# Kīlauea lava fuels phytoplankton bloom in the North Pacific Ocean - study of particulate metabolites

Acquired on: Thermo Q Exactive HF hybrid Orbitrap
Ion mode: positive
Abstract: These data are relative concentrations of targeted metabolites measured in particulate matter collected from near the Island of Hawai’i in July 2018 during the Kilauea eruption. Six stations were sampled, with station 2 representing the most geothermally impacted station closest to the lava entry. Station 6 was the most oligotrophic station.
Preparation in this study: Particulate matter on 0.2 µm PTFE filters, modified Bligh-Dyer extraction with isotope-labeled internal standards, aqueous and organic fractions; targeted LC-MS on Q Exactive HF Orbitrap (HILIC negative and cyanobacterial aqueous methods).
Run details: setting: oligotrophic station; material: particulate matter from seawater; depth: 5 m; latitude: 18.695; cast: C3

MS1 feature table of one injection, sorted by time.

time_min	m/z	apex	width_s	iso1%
7.94	102.041	8.8e4	29	-
7.94	348.202	4.8e4	3	-
7.94	122.557	3.7e4	10	-
7.95	122.538	4.0e4	9	-
7.95	95.050	2.9e5	12	-
7.95	176.554	3.8e4	16	-
7.96	353.157	5.6e4	3	-
7.96	190.058	4.7e4	8	-
7.96	198.017	3.5e4	10	-
7.96	156.991	2.0e5	5	-
7.96	266.173	1.7e5	3	17
7.96	289.249	1.5e5	3	17
7.96	180.175	1.2e5	3	-
7.96	197.020	4.8e4	7	-
7.96	181.159	4.6e4	3	-
7.97	124.041	2.1e5	6	-
7.97	198.185	2.0e5	3	13
7.97	195.102	5.3e4	11	-
7.97	245.175	4.6e4	3	-
7.97	163.148	4.5e4	3	-
7.97	208.170	4.2e4	2	-
7.97	222.606	6.5e4	6	-
7.97	183.989	5.4e4	7	-
7.97	187.126	3.7e4	26	-
7.97	209.154	3.5e4	6	-
7.97	236.072	3.2e4	8	-
7.98	155.987	4.2e4	162	-
7.98	188.563	2.5e5	5	-
7.98	291.933	4.7e4	4	-
7.99	120.024	5.3e4	5	-
7.99	111.021	5.1e5	7	-
7.99	231.159	9.7e4	3	-
7.99	351.159	5.5e4	3	-
7.99	196.597	3.6e4	2	-
8.00	183.988	3.6e4	1	-
8.01	102.043	3.9e4	8	-
8.02	101.980	3.4e4	6	-
8.02	180.574	4.1e4	8	-
8.03	156.991	2.0e5	1	-
8.03	190.050	5.4e4	5	-
8.03	111.021	4.6e5	2	-
8.03	223.097	1.4e5	4	13
8.03	358.175	3.9e4	2	-
8.03	212.986	3.7e4	8	-
8.03	90.507	3.4e4	22	-
8.03	245.078	3.2e4	3	-
8.03	90.009	3.1e4	28	-
8.04	149.023	5.3e5	5	7
8.04	177.055	1.9e5	4	-
8.04	102.026	5.4e4	7	-
8.04	111.522	4.7e4	6	-
8.05	180.575	3.5e4	3	-
8.05	124.041	2.1e5	7	-
8.05	197.020	4.7e4	4	-
8.05	144.971	3.6e4	4	-
8.06	183.989	4.7e4	4	-
8.07	188.563	2.6e5	2	-
8.07	120.024	4.8e4	3	-
8.07	122.538	4.2e4	4	-
8.07	139.005	3.4e4	31	-
8.08	111.021	5.5e5	6	-
8.08	122.557	4.3e4	5	-
8.08	144.995	3.7e4	11	-
8.08	139.029	3.7e4	8	-
8.08	193.102	3.2e4	3	-
8.08	209.077	8.9e4	3	-
8.08	190.541	4.4e4	11	-
8.08	197.020	3.7e4	2	-
8.08	102.055	3.4e4	25	-
8.10	188.563	2.5e5	3	-
8.10	331.190	3.8e4	2	-
8.11	222.607	5.0e4	4	-
8.12	197.020	5.2e4	4	-
8.13	124.041	2.1e5	2	-
8.14	99.014	4.0e4	5	-
8.14	198.017	3.5e4	5	-
8.15	156.991	2.1e5	5	-
8.16	151.005	3.7e4	22	-
8.16	101.769	3.7e4	6	-
8.16	102.301	3.6e4	8	-
8.16	163.001	3.6e4	19	-
8.16	179.107	3.5e4	34	-
8.17	111.021	5.5e5	3	-
8.17	102.027	8.2e4	2	-
8.17	167.548	7.0e4	5	-
8.17	144.969	3.8e4	15	-
8.17	188.563	2.1e5	5	-
8.17	122.557	3.8e4	9	-
8.17	139.029	3.4e4	4	-
8.17	144.994	3.4e4	2	-
8.18	124.043	1.8e5	1	-
8.19	102.092	7.3e4	5	-
8.19	181.159	4.2e4	3	-
8.19	195.020	3.1e4	13	-
8.19	112.520	3.5e4	4	-
8.20	199.169	5.8e4	3	-
8.20	197.020	5.3e4	4	-
8.20	331.248	4.7e4	3	-
8.20	225.149	3.5e4	18	-
8.21	102.041	7.5e4	12	-
8.21	122.557	3.9e4	6	-
8.21	144.994	3.4e4	4	-
8.21	180.575	3.2e4	17	-
8.21	139.029	3.1e4	4	-
8.21	183.139	1.4e5	22	-
8.22	102.092	7.8e4	12	-
8.23	122.536	3.5e4	64	-
8.23	197.020	5.0e4	5	-
8.24	113.518	3.4e4	19	-
8.26	120.024	4.8e4	25	-
8.26	230.248	3.9e4	12	-
8.26	109.023	4.7e5	523	-
8.27	188.563	1.9e5	10	-
8.27	183.136	6.5e4	21	-
8.27	199.566	3.5e4	5	-
8.27	225.196	3.1e5	19	17
8.27	285.137	1.0e5	19	-
8.27	183.988	4.3e4	10	-
8.28	218.157	4.2e4	17	-
8.28	180.544	3.2e4	31	-
8.29	156.991	2.4e5	8	-
8.29	102.043	4.9e4	5	-
8.29	116.053	1.5e5	22	-
8.30	167.548	6.5e4	18	-
8.30	124.045	5.6e4	5	-
8.30	283.142	3.1e4	21	-
8.31	111.021	5.0e5	10	-
8.31	181.090	1.0e5	18	-
8.32	223.163	2.5e5	23	-
8.32	115.059	3.6e4	42	-
8.32	172.115	4.9e4	21	-
8.32	325.126	4.5e4	17	-
8.32	183.988	4.3e4	3	-
8.33	184.133	4.8e4	22	-
8.33	122.557	3.8e4	7	-
8.33	340.090	3.3e4	18	-
8.33	102.027	7.8e4	9	-
8.33	224.166	3.8e4	23	-
8.33	144.971	3.2e4	4	-
8.35	197.020	5.6e4	6	-
8.36	169.009	6.8e4	17	-
8.36	122.538	3.6e4	5	-
8.38	111.021	5.0e5	4	-
8.38	109.522	2.1e5	207	-
8.39	153.091	3.4e4	7	-
8.39	156.991	2.1e5	5	-
8.39	102.042	7.0e4	11	-
8.39	222.605	6.3e4	3	-
8.39	122.558	4.1e4	7	-
8.40	99.014	4.3e4	8	-
8.40	139.007	3.2e4	4	-
8.42	156.991	2.1e5	1	-
8.42	165.983	8.6e4	523	-
8.42	90.009	3.6e4	20	-
8.43	102.092	7.4e4	2	-
8.43	304.690	4.1e4	13	-
8.43	260.258	3.7e4	7	-
8.43	102.042	7.7e4	3	-
8.43	183.988	3.8e4	8	-
8.43	122.557	3.8e4	4	-
8.43	415.233	3.4e4	2	-
8.43	139.029	3.3e4	3	-
8.44	268.154	3.5e4	11	-
8.44	218.157	3.8e4	6	-
8.44	131.035	3.3e4	29	-
8.45	102.027	7.3e4	9	-
8.45	228.196	3.4e5	9	-
8.45	99.014	4.1e4	2	-
8.45	250.178	3.1e4	4	-
8.46	111.522	5.9e4	19	-
8.46	111.021	5.1e5	5	-
8.46	109.042	8.9e4	155	-
8.47	229.199	5.9e4	7	-
8.49	102.128	1.6e5	1	-
8.49	156.991	2.1e5	6	-
8.49	222.607	5.6e4	1	-
8.49	197.020	4.9e4	3	-
8.49	183.988	4.1e4	3	-
8.50	102.092	8.1e4	7	-
8.50	111.021	4.9e5	2	-
8.51	102.042	8.4e4	4	-
8.51	122.557	4.7e4	1	-
8.51	139.030	3.4e4	8	-
8.51	151.005	3.2e4	9	-
8.52	269.211	5.1e4	7	-
8.52	218.157	3.7e4	20	-
8.54	153.993	1.0e5	400	-
8.54	188.563	1.9e5	9	-
8.54	172.170	7.3e4	3	-
8.56	284.041	4.1e4	9	-
8.56	188.563	2.3e5	2	-
8.57	235.133	4.1e4	5	-
8.57	111.021	4.8e5	7	-
8.57	276.015	9.8e4	6	-
8.58	240.196	4.2e4	3	-
8.58	167.548	8.8e4	8	-
8.58	258.206	3.4e4	3	-
8.59	328.164	5.4e4	3	-
8.59	199.169	3.4e4	12	-
8.59	181.041	3.3e4	37	-
8.60	156.991	2.1e5	11	-
8.60	102.092	7.0e4	2	-
8.60	372.191	3.5e4	2	-
8.61	271.003	6.2e4	9	-
8.61	371.184	3.9e4	3	-
8.61	255.123	3.8e4	4	-
8.61	311.185	5.4e5	4	18
8.61	356.243	4.7e4	4	-
8.62	333.167	3.8e4	4	-
8.62	102.092	7.8e4	7	-
8.63	188.563	2.1e5	9	13
8.63	203.604	6.5e4	2	-
8.63	365.175	6.0e4	3	-
8.63	317.196	5.6e4	2	-
8.63	245.175	1.2e5	3	-
8.63	183.989	3.9e4	11	-
8.63	183.091	3.6e4	2	-
8.63	227.164	3.3e4	2	-
8.64	222.605	5.9e4	4	-
8.66	111.021	4.8e5	5	-
8.66	139.005	3.5e4	22	-
8.67	331.248	3.7e4	3	-
8.67	107.050	3.6e4	9	-
8.67	295.227	3.1e4	2	-
8.68	167.070	4.5e4	2	-
8.69	357.169	4.0e4	2	-
8.69	99.014	3.4e4	6	-
8.70	172.956	5.4e5	307	-
8.70	197.020	5.7e4	12	-
8.70	181.122	3.1e4	9	-
8.72	343.296	1.3e5	3	-
8.72	222.606	6.0e4	4	-
8.72	144.995	3.7e4	7	-
8.72	102.026	7.1e4	9	-
8.72	277.180	5.1e4	3	-
8.72	122.557	4.0e4	8	-
8.72	139.007	3.4e4	5	-
8.73	102.092	8.3e4	6	-
8.74	151.005	3.3e4	18	-
8.74	212.165	3.2e4	1	-
8.75	102.027	7.9e4	4	-
8.75	111.021	4.9e5	5	-
8.75	188.563	2.2e5	2	-
8.75	156.991	1.9e5	1	-
8.76	387.180	1.9e5	3	22
8.76	404.207	1.5e5	2	23
8.76	432.238	1.0e5	3	-
8.77	197.020	5.5e4	4	-
8.78	167.548	7.0e4	12	-
8.78	167.070	6.5e4	4	-
8.78	90.507	3.7e4	11	-
8.78	183.988	3.5e4	3	-
8.78	139.030	3.1e4	11	-
8.78	104.532	5.8e4	31	-
8.79	188.563	1.6e5	3	-
8.80	200.991	4.7e4	12	-
8.80	149.060	3.3e4	26	-
8.80	183.988	3.2e4	2	-
8.80	156.991	1.9e5	3	-
8.80	167.070	6.1e4	7	-
8.80	90.009	3.3e4	18	-
8.80	293.827	3.2e4	48	-
8.81	197.020	6.0e4	16	-
8.81	144.996	3.1e4	7	-
8.82	213.185	3.5e4	3	-
8.84	188.563	2.1e5	2	-
8.84	124.043	1.2e5	5	-
8.85	195.102	1.6e5	17	14
8.85	222.606	6.6e4	6	-
8.85	143.011	2.7e5	386	-
8.85	124.041	1.6e5	13	-
8.86	111.021	7.1e5	5	-
8.86	131.534	4.1e5	72	-
8.86	112.018	3.3e5	13	-
8.86	141.984	5.8e4	8	-
8.86	132.035	4.7e4	3	-
8.86	156.991	2.7e5	4	-
8.86	166.065	2.0e5	29	-
8.86	148.112	7.5e4	13	-
8.86	169.009	6.3e4	69	-
8.86	111.522	5.6e4	15	-
8.86	113.017	5.2e4	7	-
8.86	173.989	4.5e4	3	-
8.86	286.399	3.3e4	4	-
8.87	208.575	7.1e5	20	21
8.87	303.884	5.9e5	2	-
8.87	119.069	4.1e5	28	-
8.87	188.563	3.8e5	8	-
8.87	228.933	3.4e5	2	-
8.87	494.812	2.8e5	2	10
8.87	95.050	2.8e5	16	10
8.87	170.469	2.7e5	2	-
8.87	319.054	2.6e5	15	-
8.87	541.795	2.5e5	1	-
8.87	535.839	2.4e5	2	22
8.87	227.983	2.2e5	42	-
8.87	171.006	2.1e5	511	-
8.87	260.001	2.0e5	8	-
8.87	508.828	1.8e5	2	-
8.87	190.983	1.7e5	2	-
8.87	531.844	1.6e5	2	-
8.87	287.397	1.6e5	2	-
8.87	345.861	1.4e5	1	-
8.87	490.817	1.3e5	2	-
8.87	270.910	1.3e5	2	-
8.87	275.889	1.1e5	2	-
8.87	536.823	1.0e5	2	-
8.87	126.005	1.0e5	6	-
8.87	302.886	1.0e5	2	-
8.87	617.696	9.1e4	2	-
8.87	212.446	8.0e4	2	-
8.87	658.722	7.8e4	2	-
8.87	227.935	7.1e4	2	-
8.87	153.011	6.8e4	7	-
8.87	611.739	6.8e4	2	-
8.87	304.385	6.6e4	2	-
8.87	146.519	6.2e4	4	-
8.87	288.939	6.1e4	164	-
8.87	179.014	5.8e4	7	-
8.87	266.884	5.6e4	15	-
8.87	492.817	5.4e4	3	-
8.87	512.823	5.3e4	2	-
8.87	143.562	5.1e4	4	-
8.87	187.126	4.9e4	17	-
8.87	533.843	4.6e4	3	-
8.87	169.472	4.4e4	1	-
8.87	209.573	4.1e4	10	-
8.87	507.844	4.0e4	3	-
8.87	198.017	3.9e4	3	-
8.87	324.397	3.9e4	2	-
8.87	269.912	3.8e4	5	-
8.87	181.072	3.7e4	7	-
8.87	293.855	3.7e4	1	-
8.87	279.030	3.6e4	6	-
8.87	190.541	3.4e4	5	-
8.87	168.484	3.4e4	2	-
8.87	301.888	3.1e4	2	-
8.87	147.031	5.1e5	474	-
8.87	286.942	1.6e5	455	-
8.87	506.833	3.7e4	2	-
8.87	218.157	3.7e4	21	-
8.87	214.064	3.5e4	17	-
8.87	466.817	3.3e4	2	-
8.88	113.036	1.3e5	13	-
8.88	167.548	1.1e5	8	20
8.88	228.232	5.9e4	7	-
8.89	160.023	4.5e4	11	-
8.89	183.989	4.1e4	10	-
8.89	214.115	3.8e4	8	-
8.89	317.091	3.2e4	20	-
8.89	216.096	8.5e4	26	-
8.89	196.550	5.2e4	10	-
8.89	320.057	3.4e4	21	-
8.90	295.190	1.0e5	3	-
8.90	99.014	3.6e4	10	-
8.90	115.059	3.5e4	36	-
8.91	277.180	1.1e5	3	-
8.91	230.248	8.8e4	4	-
8.91	212.446	3.7e4	1	-
8.91	249.185	3.5e4	9	-
8.91	180.022	3.2e4	18	-
8.91	140.143	3.2e4	16	-
8.91	267.159	3.7e4	2	-
8.92	140.015	9.6e4	318	-
8.92	216.094	7.6e4	19	-
8.92	101.769	3.9e4	11	-
8.92	142.996	3.3e4	22	-
8.93	167.070	4.6e4	3	-
8.93	200.991	4.6e4	20	-
8.95	182.027	4.2e4	26	-
8.95	180.575	3.6e4	5	-
8.95	139.007	3.2e4	9	-
8.95	102.041	8.5e4	8	-
8.96	102.027	7.9e4	7	-
8.96	244.227	7.2e4	4	-
8.96	122.538	4.7e4	13	-
8.96	144.970	3.9e4	7	-
8.96	197.154	3.3e4	19	-
8.98	135.097	8.1e5	3	13
8.98	192.096	7.8e5	3	11
8.98	193.102	2.7e5	3	19
8.98	359.243	2.2e5	3	25
8.98	110.519	1.2e5	381	-
8.98	134.090	1.2e5	3	-
8.98	174.034	8.2e4	389	-
8.98	292.959	6.0e4	137	-
8.98	249.149	4.9e4	3	-
8.98	355.175	4.1e4	5	-
8.98	311.185	3.3e4	6	-
8.98	336.167	3.1e4	2	-
8.98	102.533	3.6e5	451	6
8.98	313.179	2.1e5	3	-
8.98	136.100	7.4e4	3	-
8.98	231.138	5.9e4	3	-
8.98	111.522	5.5e4	3	-
8.98	268.180	3.2e4	3	-
8.99	307.096	9.8e4	3	-
8.99	164.101	5.2e4	3	-
8.99	191.089	3.7e4	3	-
9.01	122.557	3.5e4	6	-
